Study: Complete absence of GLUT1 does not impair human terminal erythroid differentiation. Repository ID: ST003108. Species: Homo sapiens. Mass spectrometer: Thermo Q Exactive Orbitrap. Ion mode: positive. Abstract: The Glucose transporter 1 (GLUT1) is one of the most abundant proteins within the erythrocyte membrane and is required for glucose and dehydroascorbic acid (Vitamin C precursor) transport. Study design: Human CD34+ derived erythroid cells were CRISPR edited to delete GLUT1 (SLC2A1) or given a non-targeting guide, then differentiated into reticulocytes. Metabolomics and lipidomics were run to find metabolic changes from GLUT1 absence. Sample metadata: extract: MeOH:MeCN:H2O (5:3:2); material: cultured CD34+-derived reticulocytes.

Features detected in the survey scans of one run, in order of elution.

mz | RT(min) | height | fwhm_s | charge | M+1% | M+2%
405.2841 | 1.91 | 1.3e5 | 2 | - | - | -
369.2630 | 1.91 | 5.7e4 | 2 | - | - | -
422.3106 | 1.91 | 4.4e4 | 2 | - | - | -
329.7712 | 1.91 | 2.4e4 | 9 | - | - | -
97.1017 | 1.91 | 1.4e4 | 4 | - | - | -
272.2579 | 1.92 | 1.1e5 | 2 | - | - | -
80.9486 | 1.92 | 6.0e4 | 10 | - | - | -
90.9772 | 1.92 | 5.4e4 | 10 | - | - | -
102.0374 | 1.92 | 4.0e4 | 10 | - | - | -
82.9456 | 1.92 | 2.4e4 | 10 | - | - | -
200.9955 | 1.92 | 2.2e4 | 11 | - | - | -
185.1534 | 1.92 | 1.5e4 | 2 | - | - | -
163.1148 | 1.93 | 7.6e4 | 12 | - | - | -
256.2631 | 1.93 | 5.5e4 | 2 | - | - | -
163.9904 | 1.93 | 4.5e4 | 14 | - | - | -
326.2319 | 1.93 | 3.6e4 | 2 | - | - | -
237.1471 | 1.93 | 3.3e4 | 8 | - | - | -
327.1795 | 1.93 | 2.8e4 | 3 | - | - | -
353.2793 | 1.93 | 1.0e5 | 2 | - | - | -
244.2632 | 1.93 | 8.9e4 | 4 | - | - | -
375.2613 | 1.93 | 7.9e4 | 2 | - | - | -
329.2696 | 1.93 | 7.7e4 | 8 | - | - | -
502.2920 | 1.93 | 7.2e4 | 4 | 1 | 30 | -
227.2002 | 1.93 | 6.6e4 | 3 | - | - | -
187.1302 | 1.93 | 5.5e4 | 7 | - | - | -
330.2272 | 1.93 | 3.4e4 | 7 | - | - | -
344.2063 | 1.93 | 3.3e4 | 4 | - | - | -
127.0938 | 1.93 | 3.2e4 | 8 | - | - | -
225.1120 | 1.93 | 3.0e4 | 6 | - | - | -
526.3134 | 1.93 | 2.9e4 | 10 | - | - | -
399.7634 | 1.93 | 2.5e4 | 6 | - | - | -
536.3341 | 1.93 | 2.3e4 | 2 | - | - | -
237.1846 | 1.93 | 2.3e4 | 5 | - | - | -
357.2452 | 1.93 | 2.0e4 | 7 | - | - | -
610.3342 | 1.93 | 1.9e4 | 7 | - | - | -
197.1534 | 1.94 | 2.6e5 | 2 | 1 | 12 | -
179.1428 | 1.94 | 2.1e5 | 2 | - | - | -
675.5424 | 1.94 | 1.8e5 | 12 | 1 | 40 | 10
298.2736 | 1.94 | 1.5e5 | 2 | - | - | -
161.1323 | 1.94 | 1.3e5 | 2 | - | - | -
280.2631 | 1.94 | 6.6e4 | 2 | - | - | -
258.2060 | 1.94 | 5.9e4 | 2 | - | - | -
215.1639 | 1.94 | 5.4e4 | 3 | - | - | -
848.4345 | 1.94 | 5.2e4 | 2 | - | - | -
624.3498 | 1.94 | 2.8e4 | 12 | - | - | -
136.0756 | 1.94 | 2.8e4 | 4 | - | - | -
289.2008 | 1.94 | 2.6e4 | 6 | - | - | -
267.1944 | 1.94 | 2.3e4 | 13 | - | - | -
155.1429 | 1.94 | 2.3e4 | 9 | - | - | -
311.2208 | 1.94 | 2.0e4 | 8 | - | - | -
255.1950 | 1.94 | 1.9e4 | 4 | - | - | -
101.0602 | 1.94 | 1.3e4 | 3 | - | - | -
255.1124 | 1.95 | 6.5e4 | 2 | - | - | -
191.1038 | 1.95 | 6.3e4 | 2 | - | - | -
259.2377 | 1.95 | 4.9e4 | 2 | - | - | -
285.2896 | 1.95 | 3.9e4 | 4 | - | - | -
286.2736 | 1.95 | 2.8e4 | 2 | - | - | -
141.1272 | 1.95 | 2.5e4 | 7 | - | - | -
140.0889 | 1.95 | 2.3e4 | 6 | - | - | -
816.5748 | 1.95 | 2.0e4 | 11 | - | - | -
144.1382 | 1.95 | 5.9e4 | 3 | - | - | -
209.1173 | 1.95 | 3.4e4 | 4 | - | - | -
345.1439 | 1.95 | 3.1e4 | 4 | - | - | -
139.0389 | 1.95 | 2.6e4 | 2 | - | - | -
181.0494 | 1.95 | 2.5e4 | 2 | - | - | -
225.1845 | 1.95 | 2.3e4 | 14 | - | - | -
313.2368 | 1.96 | 2.9e5 | 2 | 1 | 19 | -
302.3049 | 1.96 | 2.7e5 | 2 | 1 | 19 | -
510.3548 | 1.96 | 2.2e5 | 6 | 1 | 27 | -
299.1097 | 1.96 | 9.8e4 | 1 | - | - | -
325.3209 | 1.96 | 8.2e4 | 1 | - | - | -
107.0495 | 1.96 | 6.6e4 | 1 | - | - | -
110.5220 | 1.96 | 6.2e4 | 3 | - | - | -
277.2158 | 1.96 | 5.0e4 | 3 | - | - | -
235.1304 | 1.96 | 4.3e4 | 3 | - | - | -
532.3370 | 1.96 | 3.1e4 | 6 | - | - | -
205.0169 | 1.96 | 2.7e4 | 14 | - | - | -
205.1222 | 1.96 | 2.4e4 | 2 | - | - | -
270.3150 | 1.97 | 2.1e5 | 1 | - | - | -
281.0506 | 1.97 | 1.5e5 | 2 | - | - | -
405.2840 | 1.97 | 1.4e5 | 2 | - | - | -
322.0769 | 1.97 | 1.3e5 | 2 | - | - | -
299.0612 | 1.97 | 1.1e5 | 2 | - | - | -
341.1749 | 1.97 | 1.0e5 | 2 | - | - | -
387.2734 | 1.97 | 8.4e4 | 2 | - | - | -
342.2774 | 1.97 | 4.3e4 | 10 | - | - | -
406.7473 | 1.97 | 2.0e4 | 7 | - | - | -
367.3353 | 1.97 | 1.5e4 | 3 | - | - | -
859.5845 | 1.97 | 1.4e4 | 4 | - | - | -
282.2786 | 1.98 | 2.4e5 | 2 | 1 | 20 | -
313.3207 | 1.98 | 1.9e5 | 2 | - | - | -
103.0757 | 1.98 | 3.8e4 | 2 | - | - | -
185.0765 | 1.98 | 1.8e4 | 12 | - | - | -
241.2157 | 1.98 | 1.7e4 | 2 | - | - | -
113.1076 | 1.98 | 1.5e4 | 4 | - | - | -
316.3204 | 1.99 | 2.4e5 | 2 | 1 | 23 | -
372.3101 | 1.99 | 1.6e5 | 2 | - | - | -
284.2942 | 1.99 | 1.4e5 | 2 | 1 | 20 | -
400.2216 | 1.99 | 1.0e5 | 3 | 1 | 25 | -
262.2524 | 1.99 | 9.3e4 | 3 | - | - | -
269.1279 | 1.99 | 6.7e4 | 2 | - | - | -
233.1144 | 1.99 | 5.2e4 | 2 | - | - | -
360.2287 | 1.99 | 3.2e4 | 2 | - | - | -
380.2446 | 1.99 | 2.4e4 | 2 | - | - | -
702.2118 | 1.99 | 1.6e4 | 6 | - | - | -
69.0707 | 1.99 | 2.1e5 | 2 | - | - | -
373.2730 | 1.99 | 1.4e5 | 2 | - | - | -
366.2632 | 1.99 | 1.3e5 | 2 | - | - | -
273.2532 | 1.99 | 1.2e5 | 2 | - | - | -
266.1512 | 1.99 | 1.2e5 | 2 | - | - | -
426.3205 | 1.99 | 1.0e5 | 2 | - | - | -
836.5996 | 1.99 | 7.4e4 | 6 | 1 | 48 | -
256.2629 | 1.99 | 5.7e4 | 3 | - | - | -
151.1480 | 1.99 | 5.6e4 | 3 | - | - | -
229.1798 | 1.99 | 4.6e4 | 3 | - | - | -
261.1093 | 1.99 | 4.3e4 | 2 | - | - | -
272.2215 | 1.99 | 3.5e4 | 2 | - | - | -
163.0751 | 1.99 | 3.2e4 | 2 | - | - | -
269.2107 | 1.99 | 1.7e4 | 7 | - | - | -
213.1094 | 2.00 | 3.1e5 | 2 | 1 | 11 | -
398.3258 | 2.00 | 1.4e5 | 2 | 1 | 26 | -
355.2623 | 2.00 | 1.1e5 | 2 | - | - | -
191.1275 | 2.00 | 1.0e5 | 2 | - | - | -
614.1804 | 2.00 | 7.9e4 | 4 | - | - | -
124.9999 | 2.00 | 7.2e4 | 13 | - | - | -
194.0809 | 2.00 | 6.5e4 | 2 | - | - | -
133.1011 | 2.00 | 5.9e4 | 3 | - | - | -
684.1629 | 2.00 | 5.3e4 | 3 | 1 | 45 | -
73.0292 | 2.00 | 4.6e4 | 2 | - | - | -
272.2942 | 2.00 | 4.2e4 | 3 | - | - | -
165.1636 | 2.00 | 4.1e4 | 2 | - | - | -
354.2630 | 2.00 | 2.9e4 | 2 | - | - | -
119.0857 | 2.00 | 2.4e4 | 13 | - | - | -
268.1878 | 2.00 | 2.2e4 | 2 | - | - | -
97.1016 | 2.00 | 2.1e4 | 3 | - | - | -
255.1586 | 2.01 | 3.3e5 | 2 | 1 | 14 | -
191.1639 | 2.01 | 2.9e5 | 2 | - | - | -
249.1845 | 2.01 | 2.8e5 | 2 | - | - | -
299.3051 | 2.01 | 2.2e5 | 2 | - | - | -
137.0596 | 2.01 | 1.7e5 | 2 | - | - | -
386.3257 | 2.01 | 1.2e5 | 2 | - | - | -
347.3051 | 2.01 | 4.4e4 | 2 | - | - | -
747.6077 | 2.01 | 4.2e4 | 13 | - | - | -
678.4693 | 2.01 | 3.4e4 | 5 | - | - | -
669.1786 | 2.01 | 3.2e4 | 4 | 1 | 44 | -
397.3232 | 2.01 | 2.9e4 | 7 | - | - | -
530.3235 | 2.01 | 2.7e4 | 8 | - | - | -
636.4219 | 2.01 | 2.2e4 | 2 | - | - | -
674.1340 | 2.01 | 2.0e4 | 3 | - | - | -
185.1535 | 2.01 | 1.8e4 | 3 | - | - | -
716.5204 | 2.01 | 1.8e4 | 15 | - | - | -
392.2872 | 2.01 | 1.3e4 | 3 | - | - | -
207.0320 | 2.01 | 3.1e5 | 2 | - | - | -
175.1115 | 2.01 | 2.1e5 | 2 | - | - | -
264.0897 | 2.01 | 1.7e5 | 2 | - | - | -
225.0426 | 2.01 | 1.2e5 | 2 | - | - | -
381.3104 | 2.01 | 1.1e5 | 2 | 1 | 28 | -
263.0557 | 2.01 | 9.7e4 | 2 | - | - | -
115.1120 | 2.01 | 8.0e4 | 2 | - | - | -
366.2397 | 2.01 | 7.8e4 | 2 | - | - | -
761.5817 | 2.01 | 4.5e4 | 13 | - | - | -
208.0315 | 2.01 | 4.4e4 | 2 | - | - | -
73.0479 | 2.01 | 4.2e4 | 2 | - | - | -
269.1742 | 2.01 | 4.2e4 | 2 | - | - | -
813.6808 | 2.01 | 4.1e4 | 10 | - | - | -
802.5942 | 2.01 | 3.9e4 | 11 | 1 | 49 | -
231.1740 | 2.01 | 3.7e4 | 2 | - | - | -
706.5915 | 2.01 | 3.6e4 | 10 | - | - | -
594.4118 | 2.01 | 3.3e4 | 3 | - | - | -
689.5579 | 2.01 | 3.1e4 | 9 | - | - | -
177.0908 | 2.01 | 2.7e4 | 2 | - | - | -
369.3486 | 2.01 | 2.4e4 | 4 | - | - | -
291.1562 | 2.01 | 2.1e4 | 2 | - | - | -
159.1167 | 2.01 | 1.1e4 | 2 | - | - | -
224.1461 | 2.02 | 3.1e5 | 2 | - | - | -
293.1740 | 2.02 | 3.0e5 | 2 | 1 | 18 | -
163.1115 | 2.02 | 2.5e5 | 2 | 1 | 13 | -
346.3310 | 2.02 | 1.7e5 | 2 | 1 | 24 | -
279.0928 | 2.02 | 1.4e5 | 2 | - | - | -
109.0651 | 2.02 | 1.2e5 | 2 | - | - | -
403.2925 | 2.02 | 9.7e4 | 2 | 1 | 23 | -
275.1635 | 2.02 | 7.2e4 | 2 | - | - | -
740.5210 | 2.02 | 6.8e4 | 15 | 1 | 47 | -
312.2163 | 2.02 | 5.1e4 | 2 | - | - | -
785.6510 | 2.02 | 4.6e4 | 11 | 1 | 48 | -
351.3363 | 2.02 | 4.6e4 | 2 | - | - | -
253.1793 | 2.02 | 4.4e4 | 2 | - | - | -
339.3364 | 2.02 | 3.2e4 | 2 | - | - | -
279.2314 | 2.02 | 2.9e4 | 14 | - | - | -
722.5105 | 2.02 | 2.6e4 | 11 | - | - | -
730.5388 | 2.02 | 2.4e4 | 13 | - | - | -
779.5756 | 2.02 | 2.0e4 | 65 | - | - | -
775.6377 | 2.02 | 1.8e4 | 9 | - | - | -
734.5678 | 2.02 | 1.6e4 | 10 | - | - | -
161.0959 | 2.03 | 3.2e5 | 2 | - | - | -
295.2262 | 2.03 | 3.0e5 | 2 | 1 | 18 | -
262.1434 | 2.03 | 2.9e5 | 2 | - | - | -
286.3099 | 2.03 | 2.5e5 | 4 | 1 | 18 | -
107.0494 | 2.03 | 2.3e5 | 1 | - | - | -
313.2367 | 2.03 | 1.9e5 | 2 | - | - | -
